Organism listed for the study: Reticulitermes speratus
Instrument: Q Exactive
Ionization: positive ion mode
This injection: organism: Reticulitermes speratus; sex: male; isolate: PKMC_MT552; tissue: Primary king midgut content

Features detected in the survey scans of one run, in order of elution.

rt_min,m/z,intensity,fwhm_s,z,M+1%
21.38,436.3422,3.0e4,11,-,-
21.38,433.2145,2.3e4,136,-,-
21.42,490.3323,9.3e4,13,1,29
21.42,447.3262,8.8e4,15,-,-
21.42,480.2341,3.2e4,18,-,-
21.42,309.1643,2.6e4,50,-,-
21.42,241.1798,2.4e4,27,-,-
21.42,344.0344,2.1e4,65,-,-
21.42,378.9777,2.0e4,18,-,-
21.45,393.2197,2.7e4,16,-,-
21.45,420.3194,2.1e4,23,-,-
21.45,430.2435,2.0e4,47,-,-
21.48,342.2638,2.4e4,54,-,-
21.51,567.5827,3.3e4,19,-,-
21.51,762.5363,2.9e4,24,-,-
21.51,344.3524,2.8e4,35,-,-
21.51,614.4840,2.2e4,112,-,-
21.54,332.0368,2.3e4,7,-,-
21.56,513.8421,2.3e4,56,-,-
21.59,241.1223,2.4e4,50,-,-
21.59,438.3789,2.2e4,136,-,-
21.59,325.3214,2.1e4,16,-,-
21.59,394.3528,2.1e4,25,-,-
21.62,384.8381,2.9e4,71,-,-
21.62,388.8440,2.5e4,9,-,-
21.65,533.8425,2.4e4,9,-,-
21.68,399.3256,4.2e4,9,-,-
21.68,288.9930,2.6e4,148,-,-
21.68,523.3607,2.6e4,17,-,-
21.71,417.3363,3.8e4,11,1,39
21.71,289.2368,2.2e4,36,-,-
21.71,731.5137,2.1e4,40,-,-
21.74,350.8925,3.0e4,28,-,-
21.74,323.9317,2.8e4,44,-,-
21.80,344.0345,2.7e4,19,-,-
21.80,338.0090,2.1e4,45,-,-
21.83,318.8869,2.1e4,44,-,-
21.88,357.3000,5.4e4,173,-,-
21.88,357.2358,3.0e4,79,-,-
21.88,222.1700,2.4e4,60,-,-
21.88,274.9752,2.2e4,68,-,-
21.90,238.9072,2.8e4,45,-,-
21.90,272.1856,2.1e4,19,-,-
21.93,458.3845,3.9e4,17,-,-
21.93,372.8825,2.0e4,34,-,-
21.96,550.3504,8.9e4,11,1,36
21.96,458.3995,3.7e4,53,-,-
21.99,302.9713,3.1e4,88,-,-
21.99,441.8884,2.3e4,48,-,-
21.99,676.2979,2.2e4,17,-,-
21.99,377.2713,2.1e4,13,-,-
22.02,241.2036,2.4e4,25,-,-
22.02,260.1536,2.1e4,36,-,-
22.05,526.4316,2.2e4,50,-,-
22.05,425.9148,2.2e4,12,-,-
22.09,327.3368,4.5e4,12,-,-
22.09,653.4157,2.4e4,17,-,-
22.09,447.2303,2.2e4,76,-,-
22.09,619.6134,2.1e4,7,-,-
22.12,293.2841,2.4e4,9,-,-
22.14,378.2092,2.4e4,10,-,-
22.16,456.2899,7.2e4,10,-,-
22.16,473.3421,4.2e4,8,-,-
22.16,311.9458,2.7e4,72,-,-
22.16,502.4106,2.6e4,29,-,-
22.16,332.0369,2.3e4,75,-,-
22.19,437.2588,3.6e4,6,-,-
22.19,762.5368,2.3e4,14,-,-
22.19,329.9183,2.2e4,80,-,-
22.22,304.2664,4.5e4,23,-,-
22.22,236.9079,4.2e4,234,-,-
22.22,539.3347,3.6e4,11,-,-
22.26,609.4263,7.5e4,11,-,-
22.26,329.1206,5.7e4,108,-,-
22.26,379.2489,3.6e4,33,-,-
22.26,339.1314,3.2e4,200,-,-
22.26,523.3610,3.1e4,13,-,-
22.26,740.4645,2.8e4,118,-,-
22.26,349.9469,2.8e4,41,-,-
22.26,323.9572,2.5e4,29,-,-
22.26,681.2531,2.4e4,34,-,-
22.29,328.0114,4.0e4,37,-,-
22.29,491.4576,3.8e4,15,-,-
22.29,373.9629,3.3e4,33,-,-
22.29,465.1446,2.3e4,89,-,-
22.29,255.2317,2.2e4,166,-,-
22.32,907.8530,1.0e5,8,-,-
22.32,916.4117,7.8e4,10,1,78
22.32,490.3174,6.7e4,14,-,-
22.32,985.2936,6.5e4,10,-,-
22.32,915.3373,6.4e4,8,-,-
22.32,320.2066,3.1e4,14,-,-
22.32,225.5990,3.0e4,10,-,-
22.32,476.3068,2.3e4,56,-,-
22.32,328.0815,2.2e4,24,-,-
22.32,258.2426,2.0e4,17,-,-
22.36,267.0087,3.1e4,22,-,-
22.36,482.4052,2.9e4,54,-,-
22.36,379.0976,2.9e4,34,-,-
22.36,335.9706,2.8e4,45,-,-
22.36,246.1701,2.6e4,19,-,-
22.36,291.9907,2.5e4,40,-,-
22.36,474.1356,2.3e4,152,-,-
22.36,335.2219,2.2e4,125,-,-
22.40,533.8424,3.3e4,22,-,-
22.40,433.2147,2.9e4,85,-,-
22.40,241.2162,2.4e4,50,-,-
22.40,337.1963,2.1e4,24,-,-
22.43,730.5103,6.0e4,31,-,-
22.46,512.3309,3.2e4,62,-,-
22.46,425.9143,2.7e4,12,-,-
22.46,295.1494,2.4e4,7,-,-
22.46,252.8813,2.4e4,14,-,-
22.49,532.4212,6.2e4,7,-,-
22.49,304.2300,4.2e4,195,-,-
22.49,570.4573,2.6e4,9,-,-
22.49,331.9150,2.2e4,17,-,-
22.51,304.2664,3.7e4,10,-,-
22.51,241.2036,2.3e4,21,-,-
22.51,238.1882,2.1e4,12,-,-
22.54,386.2538,2.3e4,34,-,-
22.54,334.9597,2.2e4,18,-,-
22.57,350.8925,3.2e4,44,-,-
22.57,355.8767,3.1e4,26,-,-
22.57,593.4423,2.6e4,15,-,-
22.60,740.4642,3.0e4,35,-,-
22.60,310.9775,2.2e4,22,-,-
22.63,528.4261,5.8e4,28,-,-
22.63,518.4053,3.3e4,7,-,-
22.63,401.3413,3.0e4,12,-,-
22.65,441.8883,2.5e4,77,-,-
22.65,288.9931,2.2e4,32,-,-
22.68,533.3816,3.0e4,23,-,-
22.68,628.4786,2.7e4,24,-,-
22.68,338.0090,2.3e4,53,-,-
22.71,573.9005,6.7e4,66,-,-
22.71,350.9824,5.8e4,24,-,-
22.71,377.0184,3.8e4,10,-,-
22.71,251.1278,3.0e4,24,-,-
22.71,254.8811,2.4e4,59,-,-
22.71,304.1914,2.4e4,114,-,-
22.71,288.2171,2.2e4,22,-,-
22.71,317.9358,2.1e4,27,-,-
22.71,329.9324,2.0e4,18,-,-
22.73,533.3408,5.8e4,18,-,-
22.73,422.3264,4.1e4,20,-,-
22.73,343.3027,3.7e4,151,-,-
22.77,454.2930,8.0e4,16,1,29
22.77,517.3498,4.2e4,16,-,-
22.79,446.2911,3.8e4,20,-,-
22.79,343.1732,3.7e4,20,-,-
22.79,357.8774,2.6e4,38,-,-
22.79,549.3555,2.5e4,25,-,-
22.79,347.9462,2.3e4,26,-,-
22.79,297.0824,2.2e4,77,-,-
22.79,270.9194,2.0e4,64,-,-
22.82,432.2421,3.1e4,16,-,-
22.82,310.3102,2.9e4,27,-,-
22.82,286.9266,2.4e4,140,-,-
22.82,438.3792,2.3e4,29,-,-
22.85,368.4250,6.9e4,32,1,28
22.85,304.2640,4.0e4,30,-,-
22.85,346.0317,2.5e4,13,-,-
22.85,315.1414,2.3e4,37,-,-
22.87,517.4728,2.8e4,8,-,-
22.87,446.1207,2.5e4,117,-,-
22.87,476.3067,2.2e4,57,-,-
22.87,237.1485,2.0e4,62,-,-
22.90,380.9486,3.1e4,31,-,-
22.90,401.7638,2.0e4,22,-,-
22.90,309.9481,2.0e4,95,-,-
22.96,346.9841,2.1e4,20,-,-
22.99,412.3421,8.7e4,8,-,-
22.99,745.4906,3.5e4,8,1,50
22.99,236.1129,2.1e4,31,-,-
23.01,551.4896,3.8e4,8,-,-
23.01,458.3994,2.9e4,44,-,-
23.01,361.9928,2.2e4,12,-,-
23.01,447.2299,2.1e4,13,-,-
23.04,570.4575,2.2e4,30,-,-
23.07,676.2974,2.2e4,15,-,-
23.07,416.3735,2.1e4,30,-,-
23.10,320.3029,4.3e4,8,-,-
23.10,372.8829,2.5e4,147,-,-
23.12,353.3525,9.5e4,10,1,28
23.12,294.1487,5.9e4,85,-,-
23.12,380.0164,4.6e4,12,-,-
23.12,527.4027,3.3e4,18,2,51
23.12,379.0975,3.2e4,23,-,-
23.12,293.9612,2.4e4,65,-,-
23.12,238.0152,2.3e4,37,-,-
23.12,512.3948,2.2e4,12,-,-
23.15,374.2816,8.3e4,10,1,29
23.15,381.3838,5.3e4,8,-,-
23.15,491.4572,3.1e4,10,-,-
23.15,740.4642,3.0e4,37,-,-
23.15,438.3790,2.2e4,20,-,-
23.18,480.2341,3.2e4,34,-,-
23.21,388.3421,9.4e4,30,1,25
23.21,256.2271,4.8e4,9,-,-
23.21,304.1759,2.3e4,11,-,-
23.21,326.9200,2.2e4,21,-,-
23.27,505.3898,2.6e4,12,-,-
23.27,409.2716,2.5e4,24,-,-
23.27,565.3629,2.1e4,79,-,-
23.30,622.4445,2.9e4,28,-,-
23.30,304.3077,2.2e4,71,-,-
23.30,251.0468,2.0e4,78,-,-
23.32,736.5480,5.9e4,7,-,-
23.32,304.2664,4.6e4,30,-,-
23.32,741.5024,3.0e4,9,-,-
23.32,512.3309,2.8e4,32,-,-
23.39,478.1784,4.3e4,17,-,-
23.39,342.9035,2.0e4,29,-,-
23.41,412.3421,6.1e4,11,-,-
23.41,318.1531,2.6e4,121,-,-
23.41,241.2036,2.1e4,44,-,-
23.44,532.4209,4.2e4,11,-,-
23.44,395.2765,2.2e4,62,-,-
23.44,676.2978,2.1e4,13,-,-
23.48,386.3994,7.1e4,13,-,-
23.48,357.2358,3.0e4,81,-,-
23.48,342.2638,2.4e4,80,-,-
23.48,483.3769,2.4e4,11,-,-
23.48,378.9781,2.3e4,34,-,-
23.54,325.1776,3.3e4,55,-,-
23.54,533.8425,2.9e4,112,-,-
23.54,570.4575,2.7e4,62,-,-
23.60,633.4606,3.3e4,13,-,-
23.60,323.9570,2.1e4,78,-,-
23.60,357.8776,2.1e4,30,-,-
23.62,513.8427,2.4e4,42,-,-
23.62,272.9973,2.1e4,66,-,-
23.68,252.8816,2.4e4,39,-,-
23.68,338.0089,2.3e4,16,-,-
23.68,283.2253,2.2e4,27,-,-
23.68,355.2843,2.1e4,30,-,-
23.71,373.9008,2.1e4,149,-,-
23.73,512.3309,2.9e4,43,-,-
23.73,828.5163,2.8e4,30,-,-
23.73,320.2067,2.7e4,111,-,-
23.73,296.9708,2.6e4,13,-,-
23.73,388.8564,2.4e4,21,-,-
23.73,465.1447,2.4e4,25,-,-
23.76,316.0019,5.8e4,358,-,-
23.76,434.8529,2.6e4,108,-,-
23.76,381.8410,2.2e4,95,-,-
23.76,288.2173,2.2e4,25,-,-
23.79,412.3422,7.1e4,13,1,23
23.79,555.3536,2.1e4,33,-,-
23.82,676.2984,2.7e4,16,-,-
23.82,287.8885,2.6e4,57,-,-
23.84,688.4997,4.1e4,22,-,-
23.84,526.4317,2.7e4,140,-,-
23.84,614.4840,2.5e4,124,-,-
23.84,222.1700,2.4e4,40,-,-
23.87,265.1320,3.1e4,200,-,-
23.87,860.6678,2.3e4,9,-,-
23.98,345.0181,4.0e4,14,-,-
23.98,295.1493,2.4e4,31,-,-
24.01,316.9864,2.3e4,68,-,-
24.04,324.3259,7.2e4,14,1,32
24.04,323.9316,3.2e4,23,-,-
24.04,277.9100,2.3e4,30,-,-
24.07,816.6420,3.4e4,17,-,-
24.09,683.5211,6.2e4,35,-,-
24.09,715.5474,2.9e4,16,-,-
24.09,279.0321,2.2e4,71,-,-
24.12,688.4753,2.7e4,24,-,-
24.15,357.8773,3.1e4,26,-,-
24.15,336.9093,3.0e4,43,-,-
24.15,361.9936,2.7e4,47,-,-
24.15,304.2627,2.7e4,36,-,-
24.15,653.4151,2.3e4,97,-,-
24.18,347.9462,2.9e4,55,-,-
24.18,234.9565,2.6e4,11,-,-
24.18,358.9955,2.2e4,56,-,-
24.18,266.1983,2.1e4,43,-,-
24.21,328.9151,8.2e4,11,-,-
24.21,382.8385,4.3e4,9,-,-
24.21,355.8763,3.8e4,16,-,-
24.21,704.4500,2.7e4,28,-,-
24.21,684.5242,2.5e4,28,-,-
24.21,450.8264,2.5e4,40,-,-
24.21,349.9469,2.5e4,32,-,-
24.21,407.8915,2.3e4,21,-,-
24.21,388.8566,2.1e4,28,-,-
24.24,532.4210,9.6e4,10,1,28
24.24,582.4158,4.7e4,21,-,-
24.24,537.3766,4.1e4,11,-,-
24.24,342.9037,2.2e4,70,-,-
24.28,304.2664,4.4e4,47,-,-
24.28,256.2270,3.8e4,11,-,-
24.28,772.6155,3.0e4,9,-,-
24.34,436.3420,8.6e4,12,-,-
24.37,260.1937,3.7e4,36,-,-
24.37,373.9629,2.4e4,123,-,-
24.39,371.9792,2.1e4,27,-,-
24.42,405.2999,3.6e4,27,-,-
24.45,385.2198,2.4e4,152,-,-
24.48,333.9744,3.9e4,106,-,-
24.53,728.5887,3.1e4,13,-,-
24.53,476.3065,2.5e4,98,-,-
24.53,313.1434,2.4e4,93,-,-
24.57,531.4496,2.8e4,10,-,-
24.57,388.8562,2.2e4,26,-,-
24.60,381.8410,2.6e4,53,-,-
24.60,277.9100,2.2e4,64,-,-
24.60,512.3309,2.2e4,21,-,-
24.67,741.5630,3.7e4,32,1,67
24.67,414.1731,3.4e4,78,-,-
24.67,450.3941,2.7e4,9,-,-
24.67,380.0165,2.4e4,52,-,-
24.67,513.8425,2.4e4,65,-,-
24.67,304.1902,2.3e4,31,-,-
24.67,746.5179,2.2e4,19,-,-
24.67,367.3571,2.1e4,43,-,-
24.67,297.0824,2.1e4,69,-,-
24.69,305.2154,2.1e4,103,-,-
24.72,684.5629,3.2e4,13,-,-
24.72,835.2397,2.7e4,95,-,-
24.72,446.1205,2.3e4,38,-,-
24.74,672.5050,4.0e4,23,-,-
24.74,658.5116,2.3e4,24,-,-
24.74,344.0345,2.2e4,197,-,-
24.74,254.0310,2.1e4,19,-,-
24.77,553.4735,6.8e4,11,-,-
24.77,329.9183,2.4e4,122,-,-
24.79,714.4917,4.6e4,35,1,40
24.79,262.1652,2.4e4,29,-,-
24.79,318.1532,2.3e4,42,-,-
24.82,730.4657,5.0e4,28,1,48
24.82,477.2236,3.1e4,198,-,-
24.82,434.8533,2.6e4,59,-,-
24.82,392.9938,2.4e4,47,-,-
24.82,308.0131,2.0e4,21,-,-
24.88,492.4415,3.9e4,9,-,-
24.88,274.9751,3.0e4,28,-,-
24.88,565.3625,2.5e4,62,-,-
24.88,293.9614,2.2e4,28,-,-
24.95,383.3521,6.0e4,38,-,-
24.95,873.5459,2.1e4,21,-,-
24.97,336.3260,4.3e4,18,-,-
25.03,400.3786,3.6e4,66,-,-
25.05,659.2689,5.2e4,11,1,36
25.05,311.9457,2.6e4,204,-,-
25.05,762.2194,2.4e4,23,-,-
25.05,643.2922,2.3e4,10,-,-
25.08,640.5361,3.1e4,13,-,-
25.10,359.9935,5.1e4,217,-,-
25.16,698.5203,5.1e4,30,-,-
25.20,436.3422,8.0e4,14,-,-
25.20,400.4149,4.5e4,17,-,-
25.20,260.1535,2.3e4,32,-,-
25.20,311.0132,2.2e4,22,-,-
25.26,699.5238,2.8e4,26,-,-
25.28,304.2662,4.4e4,31,-,-
25.28,309.9483,2.3e4,18,-,-
25.30,341.9046,3.5e4,61,-,-
25.30,596.5098,2.6e4,12,-,-
25.30,276.1210,2.2e4,44,-,-
25.35,762.2196,2.4e4,25,-,-
25.37,350.3417,3.6e4,9,-,-
25.37,239.1641,2.2e4,58,-,-
25.37,318.2275,2.2e4,106,-,-
25.41,384.8385,2.5e4,55,-,-
25.43,474.1356,3.1e4,27,-,-
25.43,266.1226,2.3e4,37,-,-
25.50,254.8811,2.7e4,53,-,-
25.50,242.9254,2.3e4,52,-,-
25.53,349.9468,2.2e4,55,-,-
25.57,372.8827,2.9e4,31,-,-
25.57,465.3771,2.5e4,14,-,-
25.57,323.9570,2.5e4,82,-,-
25.57,303.2168,2.4e4,53,-,-
25.59,330.9769,4.3e4,18,-,-
25.59,499.2053,3.6e4,25,-,-
25.59,287.0891,2.0e4,31,-,-
25.62,378.9780,4.0e4,11,-,-
25.62,552.4837,3.7e4,12,-,-
25.62,447.2310,2.6e4,6,-,-
25.62,309.1640,2.3e4,14,-,-
25.62,241.1798,2.2e4,50,-,-
25.64,282.9048,3.0e4,14,-,-
25.67,464.3734,8.6e4,22,-,-
25.67,478.4254,5.3e4,10,1,47
25.67,321.2059,3.0e4,28,-,-
25.67,342.2639,2.5e4,27,-,-
25.67,379.0976,2.1e4,31,-,-
25.70,423.2517,3.4e4,10,-,-
25.70,617.2800,3.3e4,12,-,-
25.70,421.2512,2.9e4,9,-,-
25.70,480.2344,2.3e4,20,-,-
25.70,223.9884,2.2e4,47,-,-
25.70,230.1238,2.0e4,14,-,-
25.74,880.5541,3.5e4,8,-,-
25.77,677.4394,3.5e4,16,-,-
25.80,656.5100,9.8e4,34,-,-
25.80,511.8296,7.2e4,25,-,-
25.80,780.5470,4.7e4,8,-,-
